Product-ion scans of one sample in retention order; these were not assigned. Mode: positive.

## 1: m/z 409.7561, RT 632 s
86.098 [33]
97.063 [18]
113.099 [17]
124.997 [18]
140.925 [21]
163.013 [17]
169.101 [17]
179.944 [20]
184.075 [38]
201.044 [19]
239.054 [26]
241.056 [18]
257.037 [21]
262.254 [17]
312.000 [19]
341.191 [100]
341.249 [27]
342.185 [61]
359.198 [23]
360.198 [23]
362.760 [20]
380.261 [20]

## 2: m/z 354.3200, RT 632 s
75.027 [12]
77.006 [9]
99.063 [6]
101.043 [7]
104.058 [8]
113.078 [18]
117.076 [9]
129.076 [9]
163.117 [6]
184.074 [52]
264.270 [37]
265.270 [6]
295.286 [6]
313.292 [36]
314.296 [17]
315.299 [6]
331.304 [100]
332.304 [18]
349.315 [7]
350.321 [6]
352.178 [6]
354.318 [48]

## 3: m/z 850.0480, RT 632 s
86.098 [7]
184.077 [63]
245.941 [16]
248.930 [8]
320.918 [14]
335.098 [8]
387.786 [8]
401.164 [7]
459.193 [7]
471.953 [12]
479.216 [7]
502.338 [10]
503.332 [7]
543.959 [9]
649.705 [8]
678.977 [7]
775.006 [7]
807.993 [100]
809.008 [20]
846.461 [7]
846.599 [9]
850.051 [13]

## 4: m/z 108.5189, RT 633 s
77.002 [9]
78.002 [17]
80.943 [13]
82.002 [21]
82.996 [38]
87.007 [80]
88.008 [17]
95.014 [22]
96.011 [100]
98.017 [15]

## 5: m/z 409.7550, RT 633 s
86.097 [25]
109.105 [14]
163.018 [11]
180.107 [11]
184.075 [23]
187.068 [12]
201.981 [12]
221.118 [24]
223.101 [12]
233.107 [12]
265.274 [13]
336.171 [11]
337.173 [21]
341.182 [100]
342.177 [37]
342.221 [10]
343.161 [11]
355.198 [14]
357.229 [15]
359.186 [14]
371.270 [24]
400.265 [12]

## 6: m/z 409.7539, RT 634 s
86.097 [31]
123.044 [21]
125.000 [30]
138.987 [11]
139.076 [13]
146.987 [11]
181.024 [18]
184.071 [33]
187.008 [13]
191.113 [13]
201.970 [13]
233.087 [13]
239.057 [13]
275.070 [11]
283.102 [15]
328.156 [13]
335.177 [11]
341.184 [100]
371.262 [23]
379.239 [16]
389.264 [11]
407.189 [13]

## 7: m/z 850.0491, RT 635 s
146.980 [7]
170.114 [6]
184.075 [35]
185.953 [6]
225.928 [6]
227.928 [6]
309.152 [5]
411.964 [7]
476.315 [6]
502.332 [11]
521.264 [7]
592.220 [7]
623.508 [8]
635.968 [6]
675.984 [14]
693.974 [7]
782.001 [7]
807.999 [100]
809.001 [11]
809.059 [6]
848.477 [8]
850.042 [15]

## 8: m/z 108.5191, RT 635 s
86.009 [36]
86.977 [7]
87.007 [100]
87.057 [13]
90.006 [14]
94.014 [10]
96.012 [25]
98.014 [21]
98.953 [7]
104.018 [15]

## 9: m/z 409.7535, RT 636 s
124.998 [20]
137.061 [16]
166.063 [12]
169.003 [13]
171.000 [11]
177.092 [12]
178.080 [12]
184.075 [44]
193.129 [15]
215.118 [17]
221.051 [12]
224.926 [12]
237.114 [11]
255.082 [13]
283.256 [13]
337.163 [14]
341.182 [100]
342.177 [27]
359.203 [27]
371.767 [14]
407.178 [14]
409.757 [16]

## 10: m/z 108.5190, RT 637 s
86.007 [22]
87.005 [100]
94.014 [11]
96.009 [27]
97.012 [11]
98.011 [13]

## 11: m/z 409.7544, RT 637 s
89.063 [15]
125.000 [32]
127.005 [21]
138.989 [13]
145.100 [18]
163.016 [38]
166.063 [14]
171.013 [16]
172.988 [15]
181.083 [14]
182.994 [18]
198.972 [18]
227.045 [22]
228.783 [15]
331.213 [13]
337.208 [20]
339.214 [18]
341.178 [100]
342.181 [49]
354.191 [19]
361.974 [18]
371.282 [35]

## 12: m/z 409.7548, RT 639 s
113.064 [13]
121.103 [15]
125.001 [18]
140.024 [15]
167.001 [12]
181.027 [14]
184.042 [23]
184.081 [18]
185.014 [14]
195.095 [12]
217.006 [15]
223.993 [12]
229.035 [14]
247.213 [13]
251.126 [13]
253.154 [14]
267.241 [12]
307.186 [12]
313.211 [18]
341.179 [100]
354.195 [15]
408.249 [24]

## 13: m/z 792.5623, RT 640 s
125.002 [14]
146.983 [4]
181.022 [3]
181.096 [3]
184.074 [100]
185.079 [16]
212.996 [4]
264.276 [3]
497.278 [3]
502.322 [4]
536.732 [3]
573.485 [4]
649.526 [3]
650.534 [4]
650.954 [3]
651.554 [3]
758.559 [3]
780.549 [10]
788.598 [4]
789.656 [4]
790.560 [10]
792.560 [6]

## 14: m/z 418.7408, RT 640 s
86.097 [66]
115.059 [32]
132.928 [30]
142.980 [33]
157.018 [39]
163.018 [74]
169.012 [31]
177.127 [30]
184.075 [100]
195.064 [28]
196.991 [31]
222.230 [32]
225.026 [31]
264.041 [30]
269.984 [33]
283.262 [31]
285.085 [31]
325.169 [31]
343.169 [31]
344.146 [31]
344.210 [36]
358.138 [31]

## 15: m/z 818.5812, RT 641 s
80.949 [3]
123.043 [3]
125.001 [3]
133.086 [4]
133.101 [3]
166.070 [3]
179.049 [3]
183.063 [3]
184.074 [100]
185.077 [10]
248.200 [3]
293.095 [3]
342.196 [3]
375.269 [3]
404.885 [3]
502.326 [3]
514.194 [3]
814.700 [5]
815.569 [4]
815.703 [3]
816.566 [3]
818.572 [16]

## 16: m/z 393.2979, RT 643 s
125.001 [18]
125.134 [11]
147.071 [10]
149.024 [12]
156.995 [10]
181.053 [10]
184.072 [23]
232.134 [11]
241.886 [8]
242.145 [8]
287.237 [9]
290.985 [10]
333.271 [9]
335.155 [9]
358.991 [11]
359.284 [10]
368.793 [11]
371.869 [8]
376.972 [8]
380.767 [9]
391.281 [25]
393.294 [100]

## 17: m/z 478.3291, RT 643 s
79.054 [54]
97.066 [49]
101.063 [47]
118.994 [51]
121.061 [66]
125.001 [100]
150.017 [49]
217.073 [76]
253.142 [47]
261.067 [69]
270.061 [46]
271.117 [46]
290.896 [59]
307.114 [47]
309.135 [47]
321.210 [63]
341.176 [54]
353.228 [44]
355.002 [39]
419.240 [93]
475.197 [70]
476.314 [39]

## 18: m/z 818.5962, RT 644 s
104.107 [3]
146.984 [5]
153.088 [2]
161.056 [3]
162.948 [2]
184.074 [100]
185.077 [6]
223.958 [4]
262.084 [2]
281.055 [2]
333.943 [2]
341.186 [3]
388.166 [2]
502.357 [4]
503.339 [3]
528.341 [2]
675.531 [2]
780.556 [3]
802.536 [4]
815.690 [6]
816.722 [2]
818.584 [12]

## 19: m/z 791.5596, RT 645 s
83.087 [2]
86.098 [2]
125.002 [6]
184.074 [100]
185.077 [15]
186.084 [3]
619.466 [3]
650.532 [3]
757.546 [3]
758.590 [2]
773.556 [2]
778.535 [2]
780.543 [5]
787.603 [15]
788.617 [3]
788.660 [3]
789.570 [2]
791.565 [4]

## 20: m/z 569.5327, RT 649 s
75.025 [2]
80.008 [1]
95.017 [2]
113.079 [1]
113.131 [1]
115.061 [1]
117.037 [3]
120.994 [1]
123.114 [1]
131.089 [2]
147.086 [1]
205.073 [1]
239.160 [1]
239.238 [2]
309.152 [2]
314.297 [1]
317.253 [3]
318.253 [2]
551.513 [3]
566.343 [4]
567.318 [2]
569.533 [100]

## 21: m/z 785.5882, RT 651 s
86.098 [3]
125.001 [7]
184.074 [100]
185.077 [9]
781.555 [5]
782.567 [5]
785.589 [12]

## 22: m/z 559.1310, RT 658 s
122.974 [4]
163.020 [4]
183.069 [3]
199.979 [4]
207.053 [3]
210.015 [3]
223.065 [4]
224.944 [3]
225.069 [4]
226.042 [5]
257.149 [3]
283.052 [7]
296.140 [4]
329.161 [6]
347.174 [3]
356.147 [3]
358.076 [10]
372.095 [4]
405.737 [4]
417.746 [3]
556.338 [3]
559.131 [100]

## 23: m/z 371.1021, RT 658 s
91.060 [17]
95.016 [10]
129.057 [23]
131.033 [11]
178.979 [12]
223.093 [8]
250.966 [36]
267.001 [13]
267.839 [9]
268.008 [9]
268.977 [28]
281.055 [16]
285.012 [59]
286.013 [22]
301.057 [13]
303.022 [12]
331.306 [8]
355.073 [100]
356.071 [18]
369.157 [11]
369.344 [9]
371.107 [9]

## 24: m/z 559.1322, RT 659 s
81.034 [12]
124.999 [8]
183.067 [8]
184.073 [11]
233.046 [8]
311.149 [7]
325.190 [11]
336.189 [8]
361.185 [10]
363.208 [13]
374.109 [9]
379.166 [7]
418.275 [10]
419.725 [8]
421.716 [15]
477.187 [8]
478.326 [11]
512.268 [8]
522.141 [8]
556.275 [13]
557.283 [16]
559.127 [100]

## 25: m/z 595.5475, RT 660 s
77.006 [5]
80.063 [2]
86.098 [2]
95.085 [3]
97.102 [3]
117.039 [2]
121.101 [2]
123.116 [2]
159.089 [2]
250.076 [2]
279.166 [2]
295.116 [3]
310.310 [4]
311.105 [3]
312.278 [2]
313.302 [2]
328.341 [2]
407.758 [3]
577.537 [5]
578.544 [5]
593.607 [2]
595.549 [100]

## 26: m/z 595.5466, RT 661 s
109.102 [5]
113.085 [4]
141.165 [4]
159.103 [4]
165.094 [5]
174.023 [4]
184.070 [9]
193.083 [4]
283.118 [5]
327.141 [4]
327.333 [4]
393.297 [4]
432.752 [5]
478.320 [5]
502.312 [4]
504.360 [6]
519.299 [5]
577.535 [11]
578.544 [10]
593.407 [4]
593.595 [4]
595.551 [100]

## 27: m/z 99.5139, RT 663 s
77.999 [14]
87.004 [18]
88.006 [43]
89.005 [11]
90.018 [4]
92.945 [5]
94.000 [16]
97.011 [100]
98.010 [39]

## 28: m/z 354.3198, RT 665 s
75.026 [15]
77.007 [21]
83.086 [10]
85.047 [11]
99.064 [19]
113.078 [13]
117.074 [9]
131.088 [11]
134.087 [8]
147.087 [8]
148.092 [9]
163.113 [8]
184.076 [23]
252.212 [9]
275.238 [9]
295.286 [12]
311.272 [8]
313.295 [41]
331.305 [100]
332.302 [39]
349.316 [12]
354.319 [65]

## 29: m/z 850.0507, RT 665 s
113.068 [13]
165.048 [10]
184.074 [78]
223.041 [10]
225.078 [10]
227.931 [16]
233.875 [11]
249.192 [10]
258.018 [10]
299.929 [18]
331.014 [13]
472.994 [13]
625.464 [10]
629.733 [12]
663.418 [11]
695.984 [14]
807.933 [20]
808.004 [100]
809.014 [44]
846.615 [12]
848.535 [19]
850.057 [27]

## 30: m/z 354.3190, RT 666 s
75.028 [12]
77.005 [5]
86.097 [6]
97.101 [8]
99.065 [5]
100.063 [8]
113.079 [18]
117.072 [14]
129.073 [6]
131.090 [16]
137.098 [6]
147.085 [10]
209.074 [9]
258.869 [5]
264.269 [13]
291.306 [5]
313.288 [16]
314.295 [11]
331.302 [100]
332.305 [19]
349.322 [5]
354.318 [50]

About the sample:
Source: Mus musculus
MS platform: maXis 4G
Study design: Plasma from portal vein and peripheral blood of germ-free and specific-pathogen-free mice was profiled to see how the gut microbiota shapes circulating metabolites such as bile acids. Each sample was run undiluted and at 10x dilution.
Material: portal vein blood plasma
Extract: methanol
Dose: 10x dilution
Setting: specific-pathogen-free
Dataset: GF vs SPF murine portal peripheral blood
